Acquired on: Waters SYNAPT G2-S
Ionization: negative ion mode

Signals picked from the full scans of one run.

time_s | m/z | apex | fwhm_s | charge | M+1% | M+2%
167 | 786.838 | 2.0e2 | 22 | - | - | -
167 | 166.867 | 2.0e2 | 10 | - | - | -
167 | 508.842 | 1.9e2 | 14 | - | - | -
167 | 152.914 | 1.8e2 | 8 | - | - | -
168 | 527.180 | 3.7e2 | 36 | - | - | -
168 | 582.776 | 3.4e2 | 14 | - | - | -
168 | 385.938 | 3.4e2 | 19 | - | - | -
168 | 324.899 | 2.8e2 | 27 | - | - | -
168 | 612.810 | 2.6e2 | 7 | - | - | -
168 | 738.791 | 2.5e2 | 11 | - | - | -
168 | 206.897 | 2.2e2 | 8 | - | - | -
168 | 610.804 | 1.8e2 | 7 | - | - | -
169 | 308.891 | 3.4e2 | 44 | - | - | -
169 | 426.859 | 2.8e2 | 19 | - | - | -
169 | 216.944 | 2.7e2 | 33 | - | - | -
169 | 311.934 | 2.6e2 | 19 | - | - | -
169 | 452.859 | 2.6e2 | 41 | - | - | -
169 | 465.847 | 2.3e2 | 33 | - | - | -
169 | 624.845 | 1.9e2 | 5 | - | - | -
169 | 512.876 | 1.7e2 | 9 | - | - | -
169 | 816.770 | 1.5e2 | 8 | - | - | -
170 | 316.889 | 3.1e2 | 14 | - | - | -
170 | 468.894 | 2.8e2 | 13 | - | - | -
170 | 660.854 | 2.8e2 | 12 | - | - | -
170 | 162.969 | 2.7e2 | 20 | - | - | -
170 | 520.864 | 2.5e2 | 7 | - | - | -
170 | 232.913 | 1.8e2 | 8 | - | - | -
171 | 254.925 | 6.0e2 | 26 | - | - | -
171 | 444.866 | 5.8e2 | 27 | - | - | -
171 | 602.830 | 5.2e2 | 10 | - | - | -
171 | 151.923 | 4.2e2 | 14 | - | - | -
171 | 322.864 | 4.1e2 | 23 | - | - | -
171 | 592.875 | 3.9e2 | 7 | - | - | -
171 | 365.886 | 3.8e2 | 33 | - | - | -
171 | 718.854 | 2.8e2 | 33 | - | - | -
171 | 754.803 | 2.8e2 | 6 | - | - | -
171 | 416.893 | 2.4e2 | 10 | - | - | -
172 | 460.834 | 3.9e2 | 10 | - | - | -
172 | 650.765 | 3.1e2 | 17 | - | - | -
172 | 392.889 | 3.0e2 | 11 | - | - | -
172 | 482.853 | 2.8e2 | 51 | - | - | -
172 | 446.867 | 2.6e2 | 13 | - | - | -
172 | 227.885 | 2.4e2 | 13 | - | - | -
172 | 96.960 | 2.3e2 | 10 | - | - | -
172 | 604.825 | 1.9e2 | 18 | - | - | -
172 | 701.778 | 1.6e2 | 10 | - | - | -
172 | 776.782 | 1.5e2 | 8 | - | - | -
172 | 546.828 | 1.5e2 | 9 | - | - | -
173 | 394.890 | 4.9e2 | 22 | - | - | -
173 | 385.872 | 3.3e2 | 13 | - | - | -
173 | 322.913 | 2.9e2 | 16 | - | - | -
173 | 557.789 | 2.8e2 | 40 | - | - | -
173 | 210.949 | 2.2e2 | 16 | - | - | -
173 | 330.841 | 1.9e2 | 6 | - | - | -
173 | 648.761 | 1.9e2 | 14 | - | - | -
173 | 562.893 | 1.8e2 | 22 | - | - | -
174 | 434.920 | 3.7e2 | 7 | - | - | -
174 | 156.895 | 3.3e2 | 47 | - | - | -
174 | 497.817 | 3.2e2 | 10 | - | - | -
174 | 376.878 | 2.8e2 | 8 | - | - | -
174 | 328.903 | 2.6e2 | 19 | - | - | -
174 | 320.924 | 2.6e2 | 14 | - | - | -
175 | 351.253 | 4.4e2 | 9 | - | - | -
175 | 160.892 | 3.7e2 | 11 | - | - | -
175 | 436.876 | 3.3e2 | 9 | - | - | -
175 | 906.738 | 1.6e2 | 11 | - | - | -
176 | 332.879 | 4.2e2 | 12 | - | - | -
176 | 790.815 | 3.2e2 | 19 | - | - | -
176 | 245.896 | 3.1e2 | 10 | - | - | -
176 | 292.984 | 3.0e2 | 8 | - | - | -
176 | 476.841 | 2.9e2 | 21 | - | - | -
176 | 166.924 | 2.8e2 | 30 | - | - | -
176 | 173.082 | 2.7e2 | 15 | - | - | -
176 | 492.808 | 2.7e2 | 12 | - | - | -
176 | 647.754 | 2.5e2 | 17 | - | - | -
176 | 692.827 | 2.5e2 | 7 | - | - | -
176 | 440.856 | 2.2e2 | 10 | - | - | -
176 | 439.820 | 2.1e2 | 16 | - | - | -
176 | 349.850 | 2.0e2 | 9 | - | - | -
176 | 292.890 | 2.0e2 | 9 | - | - | -
176 | 399.832 | 1.9e2 | 8 | - | - | -
176 | 196.904 | 1.9e2 | 8 | - | - | -
178 | 340.867 | 4.1e2 | 38 | - | - | -
178 | 408.857 | 2.9e2 | 20 | - | - | -
178 | 243.947 | 2.8e2 | 15 | - | - | -
178 | 488.891 | 2.7e2 | 35 | - | - | -
178 | 239.870 | 2.6e2 | 28 | - | - | -
178 | 874.706 | 2.3e2 | 7 | - | - | -
178 | 528.829 | 2.2e2 | 8 | - | - | -
178 | 664.828 | 2.0e2 | 10 | - | - | -
178 | 423.814 | 1.7e2 | 8 | - | - | -
179 | 526.864 | 3.4e2 | 39 | - | - | -
179 | 246.920 | 3.3e2 | 14 | - | - | -
179 | 286.845 | 3.0e2 | 10 | - | - | -
179 | 644.846 | 2.8e2 | 28 | - | - | -
179 | 262.855 | 2.1e2 | 9 | - | - | -
180 | 303.846 | 5.4e2 | 17 | - | - | -
180 | 496.885 | 4.8e2 | 17 | - | - | -
180 | 596.844 | 4.5e2 | 24 | - | - | -
180 | 530.865 | 3.2e2 | 16 | - | - | -
180 | 634.793 | 2.7e2 | 31 | - | - | -
180 | 519.871 | 2.3e2 | 21 | - | - | -
180 | 210.905 | 2.3e2 | 13 | - | - | -
180 | 120.938 | 1.7e2 | 14 | - | - | -
181 | 728.845 | 3.9e2 | 17 | - | - | -
181 | 648.826 | 3.6e2 | 23 | - | - | -
181 | 250.965 | 3.4e2 | 40 | - | - | -
181 | 507.807 | 3.3e2 | 66 | - | - | -
181 | 686.813 | 3.3e2 | 28 | - | - | -
181 | 543.822 | 2.5e2 | 23 | - | - | -
181 | 434.904 | 2.2e2 | 12 | - | - | -
181 | 376.888 | 2.0e2 | 7 | - | - | -
181 | 864.818 | 1.8e2 | 10 | - | - | -
182 | 284.930 | 5.5e2 | 15 | - | - | -
182 | 634.804 | 3.6e2 | 6 | - | - | -
182 | 490.807 | 2.4e2 | 4 | - | - | -
182 | 161.894 | 2.3e2 | 13 | - | - | -
182 | 276.949 | 1.9e2 | 10 | - | - | -
182 | 466.873 | 1.8e2 | 12 | - | - | -
182 | 740.765 | 1.6e2 | 11 | - | - | -
182 | 754.772 | 1.6e2 | 11 | - | - | -
183 | 240.929 | 4.8e2 | 31 | - | - | -
183 | 702.780 | 2.3e2 | 21 | - | - | -
183 | 206.897 | 2.3e2 | 18 | - | - | -
183 | 670.844 | 2.1e2 | 15 | - | - | -
183 | 320.923 | 2.0e2 | 10 | - | - | -
184 | 786.741 | 2.7e2 | 8 | - | - | -
184 | 555.212 | 2.7e2 | 38 | - | - | -
184 | 738.801 | 2.6e2 | 17 | - | - | -
184 | 162.956 | 2.1e2 | 5 | - | - | -
184 | 318.952 | 2.0e2 | 15 | - | - | -
184 | 461.802 | 1.9e2 | 21 | - | - | -
185 | 396.889 | 2.9e2 | 15 | - | - | -
185 | 399.867 | 2.2e2 | 9 | - | - | -
185 | 432.838 | 1.5e2 | 12 | - | - | -
186 | 158.979 | 3.4e2 | 23 | - | - | -
186 | 238.870 | 3.0e2 | 27 | - | - | -
186 | 152.917 | 2.4e2 | 21 | - | - | -
186 | 514.857 | 2.4e2 | 22 | - | - | -
186 | 320.885 | 2.3e2 | 20 | - | - | -
186 | 328.905 | 2.1e2 | 5 | - | - | -
186 | 626.773 | 2.1e2 | 16 | - | - | -
186 | 176.961 | 2.0e2 | 18 | - | - | -
186 | 565.811 | 2.0e2 | 9 | - | - | -
187 | 324.862 | 4.1e2 | 23 | - | - | -
187 | 475.835 | 3.6e2 | 33 | - | - | -
187 | 186.874 | 2.9e2 | 14 | - | - | -
187 | 342.871 | 2.9e2 | 30 | - | - | -
187 | 790.817 | 2.6e2 | 12 | - | - | -
189 | 670.811 | 4.6e2 | 24 | - | - | -
189 | 452.873 | 2.1e2 | 11 | - | - | -
190 | 654.841 | 7.0e2 | 52 | - | - | -
190 | 374.903 | 5.9e2 | 13 | - | - | -
190 | 292.986 | 3.5e2 | 12 | - | - | -
190 | 459.193 | 3.5e2 | 36 | - | - | -
190 | 576.862 | 3.3e2 | 19 | - | - | -
190 | 261.891 | 3.2e2 | 12 | - | - | -
190 | 572.850 | 2.7e2 | 23 | - | - | -
190 | 242.872 | 2.2e2 | 17 | - | - | -
190 | 646.854 | 2.1e2 | 18 | - | - | -
190 | 454.924 | 1.5e2 | 10 | - | - | -
191 | 534.872 | 4.6e2 | 30 | - | - | -
191 | 385.872 | 3.9e2 | 41 | - | - | -
191 | 421.811 | 3.2e2 | 61 | - | - | -
191 | 86.977 | 3.0e2 | 11 | - | - | -
191 | 290.890 | 2.4e2 | 6 | - | - | -
191 | 416.894 | 2.4e2 | 7 | - | - | -
191 | 508.840 | 2.0e2 | 17 | - | - | -
191 | 426.860 | 1.9e2 | 13 | - | - | -
192 | 460.836 | 3.8e2 | 68 | - | - | -
192 | 412.861 | 1.8e2 | 11 | - | - | -
193 | 399.833 | 2.3e2 | 18 | - | - | -
193 | 624.842 | 2.2e2 | 25 | - | - | -
193 | 180.924 | 2.0e2 | 13 | - | - | -
193 | 400.863 | 2.0e2 | 13 | - | - | -
193 | 644.815 | 2.0e2 | 11 | - | - | -
193 | 388.836 | 1.5e2 | 9 | - | - | -
194 | 434.915 | 7.0e2 | 38 | - | - | -
194 | 322.904 | 6.8e2 | 32 | - | - | -
194 | 248.900 | 4.7e2 | 23 | - | - | -
194 | 160.922 | 3.5e2 | 17 | - | - | -
194 | 150.938 | 3.0e2 | 58 | - | - | -
194 | 686.782 | 2.8e2 | 10 | - | - | -
194 | 340.871 | 2.6e2 | 10 | - | - | -
194 | 210.949 | 1.8e2 | 9 | - | - | -
195 | 550.840 | 4.6e2 | 37 | - | - | -
195 | 390.895 | 3.2e2 | 16 | - | - | -
195 | 664.832 | 3.1e2 | 18 | - | - | -
195 | 686.804 | 2.2e2 | 12 | - | - | -
196 | 186.940 | 3.0e2 | 8 | - | - | -
196 | 678.792 | 2.7e2 | 26 | - | - | -
196 | 686.821 | 1.9e2 | 7 | - | - | -
196 | 273.881 | 1.9e2 | 14 | - | - | -
197 | 397.858 | 4.4e2 | 49 | - | - | -
197 | 180.913 | 3.1e2 | 29 | - | - | -
197 | 329.872 | 2.7e2 | 37 | - | - | -
197 | 610.808 | 2.7e2 | 26 | - | - | -
197 | 582.780 | 2.1e2 | 12 | - | - | -
197 | 159.894 | 2.1e2 | 10 | - | - | -
197 | 196.902 | 2.1e2 | 15 | - | - | -
197 | 440.852 | 1.9e2 | 23 | - | - | -
198 | 458.885 | 3.8e2 | 7 | - | - | -
198 | 102.949 | 2.9e2 | 28 | - | - | -
198 | 118.966 | 2.6e2 | 39 | - | - | -
198 | 262.927 | 2.6e2 | 26 | - | - | -
198 | 245.876 | 2.5e2 | 13 | - | - | -
198 | 451.883 | 2.3e2 | 14 | - | - | -
200 | 89.025 | 3.5e2 | 53 | - | - | -
200 | 578.869 | 3.3e2 | 21 | - | - | -
200 | 385.936 | 3.2e2 | 12 | - | - | -
200 | 410.858 | 2.7e2 | 28 | - | - | -
200 | 227.883 | 2.1e2 | 9 | - | - | -
200 | 626.872 | 2.1e2 | 11 | - | - | -
200 | 822.784 | 2.0e2 | 6 | - | - | -
200 | 328.903 | 1.7e2 | 16 | - | - | -
201 | 596.846 | 5.9e2 | 43 | - | - | -
201 | 390.892 | 4.6e2 | 16 | - | - | -
201 | 232.914 | 4.1e2 | 23 | - | - | -
201 | 254.906 | 2.9e2 | 15 | - | - | -
201 | 680.801 | 2.8e2 | 11 | - | - | -
201 | 492.807 | 2.4e2 | 9 | - | - | -
201 | 132.867 | 2.4e2 | 15 | - | - | -
201 | 400.868 | 2.2e2 | 8 | - | - | -
201 | 262.892 | 1.6e2 | 14 | - | - | -
202 | 460.871 | 3.5e2 | 99 | - | - | -
202 | 528.823 | 3.4e2 | 20 | - | - | -
202 | 210.905 | 2.3e2 | 19 | - | - | -
202 | 536.878 | 2.2e2 | 23 | - | - | -
202 | 342.873 | 2.1e2 | 11 | - | - | -
202 | 786.738 | 2.1e2 | 7 | - | - | -
202 | 439.821 | 1.7e2 | 10 | - | - | -
202 | 618.803 | 1.6e2 | 10 | - | - | -
202 | 388.872 | 1.5e2 | 8 | - | - | -
203 | 384.874 | 3.4e2 | 37 | - | - | -
203 | 616.825 | 2.6e2 | 6 | - | - | -
203 | 716.811 | 2.5e2 | 26 | - | - | -
203 | 750.791 | 2.4e2 | 23 | - | - | -
203 | 597.778 | 2.4e2 | 21 | - | - | -
203 | 96.960 | 2.2e2 | 18 | - | - | -
203 | 670.851 | 2.0e2 | 5 | - | - | -
203 | 858.805 | 1.8e2 | 7 | - | - | -
203 | 516.836 | 1.3e2 | 8 | - | - | -
204 | 458.877 | 4.4e2 | 9 | - | - | -
204 | 162.968 | 4.3e2 | 15 | - | - | -
204 | 323.854 | 2.8e2 | 57 | - | - | -
204 | 261.847 | 2.6e2 | 16 | - | - | -
204 | 246.920 | 2.2e2 | 15 | - | - | -
204 | 588.848 | 2.2e2 | 5 | - | - | -
204 | 676.825 | 2.1e2 | 19 | - | - | -
204 | 589.899 | 2.1e2 | 35 | - | - | -
204 | 564.872 | 1.9e2 | 16 | - | - | -
204 | 512.876 | 1.7e2 | 5 | - | - | -
205 | 195.913 | 4.7e2 | 45 | - | - | -
205 | 498.823 | 4.6e2 | 28 | - | - | -
205 | 738.795 | 4.0e2 | 7 | - | - | -
205 | 324.897 | 3.0e2 | 62 | - | - | -
205 | 416.895 | 2.4e2 | 11 | - | - | -
205 | 582.844 | 2.2e2 | 9 | - | - | -
205 | 468.853 | 1.8e2 | 6 | - | - | -
206 | 417.842 | 3.2e2 | 10 | - | - | -
206 | 360.972 | 2.7e2 | 39 | - | - | -
206 | 488.891 | 2.5e2 | 10 | - | - | -
206 | 748.780 | 2.2e2 | 6 | - | - | -
206 | 358.937 | 2.2e2 | 8 | - | - | -
206 | 168.905 | 1.8e2 | 13 | - | - | -
207 | 308.916 | 4.6e2 | 22 | - | - | -
207 | 435.854 | 3.9e2 | 112 | - | - | -
207 | 237.871 | 3.7e2 | 14 | - | - | -
207 | 290.886 | 3.5e2 | 6 | - | - | -
207 | 341.864 | 3.2e2 | 7 | - | - | -
207 | 475.842 | 3.1e2 | 9 | - | - | -
207 | 508.840 | 2.9e2 | 27 | - | - | -
207 | 686.812 | 2.7e2 | 11 | - | - | -
207 | 388.837 | 2.4e2 | 12 | - | - | -
207 | 268.869 | 2.3e2 | 22 | - | - | -
207 | 692.828 | 2.0e2 | 16 | - | - | -
208 | 208.960 | 4.5e2 | 17 | - | - | -
208 | 526.861 | 3.4e2 | 23 | - | - | -
208 | 159.894 | 2.8e2 | 10 | - | - | -
208 | 754.803 | 2.8e2 | 27 | - | - | -
209 | 602.829 | 5.6e2 | 20 | - | - | -
209 | 426.921 | 5.2e2 | 33 | - | - | -
209 | 490.805 | 3.2e2 | 8 | - | - | -
209 | 702.786 | 2.8e2 | 20 | - | - | -
209 | 608.842 | 2.8e2 | 13 | - | - | -
209 | 519.869 | 2.6e2 | 40 | - | - | -
209 | 318.950 | 2.5e2 | 15 | - | - | -
209 | 390.889 | 2.3e2 | 21 | - | - | -
209 | 612.803 | 2.2e2 | 11 | - | - | -
209 | 320.924 | 1.9e2 | 11 | - | - | -
209 | 252.937 | 1.9e2 | 8 | - | - | -
209 | 329.878 | 1.4e2 | 9 | - | - | -
211 | 322.858 | 3.4e2 | 11 | - | - | -
211 | 504.863 | 2.8e2 | 29 | - | - | -
211 | 152.916 | 2.3e2 | 17 | - | - | -
211 | 556.860 | 2.0e2 | 12 | - | - | -
212 | 670.807 | 4.3e2 | 12 | - | - | -
212 | 240.932 | 3.7e2 | 10 | - | - | -
212 | 261.890 | 2.4e2 | 17 | - | - | -
212 | 854.718 | 2.3e2 | 15 | - | - | -
212 | 206.898 | 2.2e2 | 6 | - | - | -
212 | 588.840 | 1.9e2 | 7 | - | - | -
213 | 466.887 | 4.9e2 | 28 | - | - | -
213 | 113.989 | 3.6e2 | 39 | - | - | -
213 | 164.896 | 2.7e2 | 19 | - | - | -
213 | 676.790 | 2.7e2 | 7 | - | - | -
213 | 516.835 | 2.4e2 | 8 | - | - | -
213 | 243.946 | 2.1e2 | 11 | - | - | -
213 | 514.858 | 2.0e2 | 10 | - | - | -
214 | 376.878 | 4.3e2 | 32 | - | - | -
214 | 494.909 | 3.6e2 | 32 | - | - | -
214 | 234.872 | 3.6e2 | 19 | - | - | -
214 | 211.908 | 3.5e2 | 11 | - | - | -
214 | 716.819 | 2.7e2 | 11 | - | - | -
214 | 317.879 | 2.3e2 | 30 | - | - | -
214 | 365.887 | 1.8e2 | 14 | - | - | -
214 | 161.894 | 1.6e2 | 12 | - | - | -
215 | 604.869 | 2.7e2 | 36 | - | - | -
215 | 465.846 | 2.3e2 | 8 | - | - | -
215 | 610.798 | 2.0e2 | 32 | - | - | -
215 | 399.834 | 1.6e2 | 12 | - | - | -
215 | 822.770 | 1.5e2 | 5 | - | - | -
216 | 390.899 | 3.7e2 | 9 | - | - | -
216 | 566.816 | 3.7e2 | 18 | - | - | -
216 | 666.833 | 1.8e2 | 10 | - | - | -
216 | 790.764 | 1.5e2 | 8 | - | - | -
217 | 388.910 | 4.4e2 | 51 | - | - | -
217 | 529.792 | 3.4e2 | 11 | - | - | -
217 | 136.936 | 3.0e2 | 7 | - | - | -
217 | 812.801 | 1.7e2 | 8 | - | - | -
217 | 838.734 | 1.6e2 | 10 | - | - | -
218 | 321.856 | 6.4e2 | 17 | - | - | -
218 | 570.888 | 4.1e2 | 6 | - | - | -
218 | 507.808 | 3.9e2 | 21 | - | - | -
218 | 589.900 | 2.8e2 | 25 | - | - | -
218 | 452.861 | 2.7e2 | 9 | - | - | -
218 | 718.751 | 2.6e2 | 8 | - | - | -
218 | 678.785 | 2.4e2 | 17 | - | - | -
218 | 173.082 | 1.7e2 | 8 | - | - | -
219 | 410.858 | 2.8e2 | 29 | - | - | -
219 | 686.809 | 2.7e2 | 16 | - | - | -
219 | 624.848 | 2.6e2 | 16 | - | - | -
219 | 492.808 | 2.4e2 | 14 | - | - | -
219 | 754.771 | 2.2e2 | 13 | - | - | -
219 | 316.888 | 2.1e2 | 10 | - | - | -
219 | 386.869 | 1.2e2 | 9 | - | - | -
220 | 602.832 | 4.5e2 | 17 | - | - | -
220 | 610.809 | 3.2e2 | 12 | - | - | -
220 | 565.805 | 2.9e2 | 39 | - | - | -
220 | 239.871 | 2.6e2 | 23 | - | - | -
220 | 760.818 | 2.5e2 | 10 | - | - | -
220 | 166.924 | 2.5e2 | 10 | - | - | -
220 | 556.879 | 2.3e2 | 22 | - | - | -
222 | 664.832 | 3.8e2 | 8 | - | - | -
222 | 416.895 | 3.3e2 | 14 | - | - | -
222 | 436.876 | 2.9e2 | 46 | - | - | -
222 | 186.874 | 2.8e2 | 33 | - | - | -
222 | 286.845 | 2.7e2 | 8 | - | - | -
222 | 578.864 | 2.6e2 | 7 | - | - | -
222 | 329.871 | 2.5e2 | 9 | - | - | -
222 | 210.950 | 2.4e2 | 12 | - | - | -
222 | 608.807 | 2.3e2 | 17 | - | - | -
222 | 320.886 | 2.3e2 | 20 | - | - | -
222 | 332.918 | 2.1e2 | 15 | - | - | -
222 | 134.960 | 2.1e2 | 8 | - | - | -
222 | 716.811 | 2.0e2 | 9 | - | - | -
222 | 680.793 | 1.7e2 | 13 | - | - | -
223 | 534.875 | 5.7e2 | 17 | - | - | -
223 | 300.905 | 3.8e2 | 13 | - | - | -
223 | 786.838 | 2.7e2 | 21 | - | - | -
223 | 644.850 | 2.7e2 | 19 | - | - | -
223 | 566.807 | 2.4e2 | 6 | - | - | -
223 | 664.791 | 1.9e2 | 10 | - | - | -
223 | 344.937 | 1.6e2 | 8 | - | - | -
224 | 660.855 | 4.0e2 | 6 | - | - | -
224 | 262.853 | 3.0e2 | 40 | - | - | -
224 | 184.950 | 2.6e2 | 12 | - | - | -
224 | 844.761 | 1.8e2 | 10 | - | - | -
225 | 330.914 | 5.4e2 | 22 | - | - | -
225 | 178.949 | 3.7e2 | 51 | - | - | -
225 | 440.852 | 2.3e2 | 9 | - | - | -
225 | 694.766 | 2.2e2 | 23 | - | - | -
225 | 444.890 | 2.0e2 | 10 | - | - | -
225 | 697.780 | 1.9e2 | 11 | - | - | -
226 | 510.880 | 6.8e2 | 5 | - | - | -
226 | 258.916 | 3.6e2 | 57 | - | - | -
226 | 634.798 | 3.4e2 | 25 | - | - | -
226 | 246.922 | 3.1e2 | 24 | - | - | -
226 | 328.904 | 3.1e2 | 13 | - | - | -
226 | 487.225 | 2.0e2 | 23 | - | - | -
226 | 646.794 | 1.9e2 | 6 | - | - | -
227 | 218.982 | 4.6e2 | 20 | - | - | -
227 | 89.025 | 3.2e2 | 20 | - | - | -
227 | 570.889 | 2.7e2 | 34 | - | - | -
227 | 656.783 | 2.0e2 | 8 | - | - | -
227 | 196.906 | 1.5e2 | 14 | - | - | -
228 | 428.899 | 5.7e2 | 71 | - | - | -
228 | 478.843 | 3.0e2 | 17 | - | - | -
228 | 134.866 | 2.3e2 | 17 | - | - | -
228 | 181.977 | 2.3e2 | 31 | - | - | -
